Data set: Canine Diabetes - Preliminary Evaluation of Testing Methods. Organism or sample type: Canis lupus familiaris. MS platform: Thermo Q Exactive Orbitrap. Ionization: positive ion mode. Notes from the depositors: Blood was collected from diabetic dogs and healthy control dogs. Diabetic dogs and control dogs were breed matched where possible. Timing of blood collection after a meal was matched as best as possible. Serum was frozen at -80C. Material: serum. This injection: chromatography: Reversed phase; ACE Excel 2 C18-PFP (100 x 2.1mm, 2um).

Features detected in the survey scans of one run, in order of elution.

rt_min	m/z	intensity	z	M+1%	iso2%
2.28	129.0259	4.4e5	-	-	-
2.28	174.9911	3.0e5	-	-	-
2.28	119.0337	3.0e5	-	-	-
2.28	202.9857	2.1e5	-	-	-
2.28	141.0155	1.8e5	-	-	-
2.28	213.9792	1.7e5	-	-	-
2.28	218.9580	1.5e5	-	-	-
2.28	109.0316	1.4e5	-	-	-
2.28	105.0367	1.4e5	-	-	-
2.28	198.0073	1.3e5	-	-	-
2.28	156.9803	1.0e5	-	-	-
2.28	193.0010	9.9e4	-	-	-
2.28	230.1018	9.8e4	-	-	-
2.28	181.0085	9.7e4	-	-	-
2.29	140.0229	5.8e5	-	-	-
2.29	84.0808	2.4e5	-	-	-
2.29	261.0275	1.8e5	-	-	-
2.29	131.0177	1.0e5	-	-	-
2.29	151.5309	9.3e4	-	-	-
2.31	92.5176	1.2e5	-	-	-
2.31	198.0759	8.7e4	-	-	-
2.32	242.0815	1.1e6	1	11	-
2.32	204.9790	9.6e5	1	5	4
2.32	207.0171	9.2e5	1	6	-
2.32	101.5229	8.2e5	-	-	-
2.32	105.0546	8.2e5	-	-	-
2.32	176.0514	6.2e5	2	16	-
2.32	152.0316	5.0e5	-	-	-
2.32	142.0385	4.1e5	1	8	-
2.32	149.0183	3.9e5	-	-	-
2.32	122.5379	2.8e5	-	-	-
2.32	113.0708	2.6e5	1	11	-
2.32	153.0631	2.4e5	-	-	-
2.32	167.0291	2.2e5	-	-	-
2.32	124.0279	2.2e5	-	-	-
2.32	184.0277	2.2e5	-	-	-
2.32	133.5348	2.0e5	-	-	-
2.32	247.0483	1.9e5	-	-	-
2.32	193.0284	1.8e5	-	-	-
2.32	293.0537	1.8e5	-	-	-
2.32	202.0383	1.7e5	-	-	-
2.32	230.0330	1.6e5	-	-	-
2.32	161.0117	1.5e5	-	-	-
2.32	200.0001	1.4e5	-	-	-
2.32	119.5334	1.4e5	-	-	-
2.32	111.0299	1.4e5	-	-	-
2.32	179.0222	1.3e5	-	-	-
2.32	184.9921	1.2e5	-	-	-
2.32	233.0593	1.2e5	-	-	-
2.32	263.0206	1.2e5	-	-	-
2.32	186.1122	1.2e5	-	-	-
2.32	145.0428	1.2e5	-	-	-
2.32	113.5326	1.2e5	-	-	-
2.32	166.0172	1.1e5	-	-	-
2.32	487.1778	1.1e5	-	-	-
2.32	143.0012	1.1e5	-	-	-
2.32	246.0054	1.0e5	-	-	-
2.32	173.0291	1.0e5	-	-	-
2.32	195.0242	9.8e4	-	-	-
2.32	265.0587	9.5e4	-	-	-
2.32	190.0448	9.1e4	-	-	-
2.32	165.0336	8.8e4	-	-	-
2.32	133.5438	8.6e4	-	-	-
2.32	153.5465	8.3e4	-	-	-
2.33	266.0740	5.4e5	1	10	-
2.33	191.0397	1.2e5	-	-	-
2.33	108.0417	9.9e4	-	-	-
2.33	246.1328	8.5e4	-	-	-
2.36	160.1329	5.0e5	1	9	-
2.38	169.0580	2.4e5	-	-	-
2.39	129.0657	8.3e5	-	-	-
2.40	86.0600	3.0e5	-	-	-
2.42	152.9971	1.8e5	-	-	-
2.43	83.0216	3.2e5	-	-	-
2.45	125.0024	2.2e5	-	-	-
2.45	156.0419	1.3e5	-	-	-
2.45	154.0374	1.1e5	-	-	-
2.45	176.9802	1.1e5	-	-	-
2.45	160.9718	1.1e5	-	-	-
2.46	143.1177	1.1e5	-	-	-
2.46	187.9638	9.3e4	-	-	-
2.46	141.9777	8.9e4	-	-	-
2.47	167.9768	9.6e4	-	-	-
2.49	96.1591	6.9e5	-	-	-
2.49	203.1383	4.6e5	-	-	-
2.49	139.9631	3.7e5	-	-	-
2.49	175.0221	1.8e5	-	-	-
2.50	73.0280	1.6e5	-	-	-
2.50	176.0908	1.2e5	-	-	-
2.51	176.0656	5.1e5	-	-	-
2.51	137.1183	5.0e5	-	-	-
2.51	263.1957	5.0e5	-	-	-
2.51	75.0311	3.8e5	-	-	-
2.51	432.2375	3.8e5	-	-	-
2.51	347.1475	3.5e5	-	-	-
2.51	232.0265	2.9e5	-	-	-
2.51	301.1424	1.6e5	-	-	-
2.51	146.0442	1.5e5	-	-	-
2.51	285.1782	1.4e5	-	-	-
2.52	216.0537	9.0e5	-	-	-
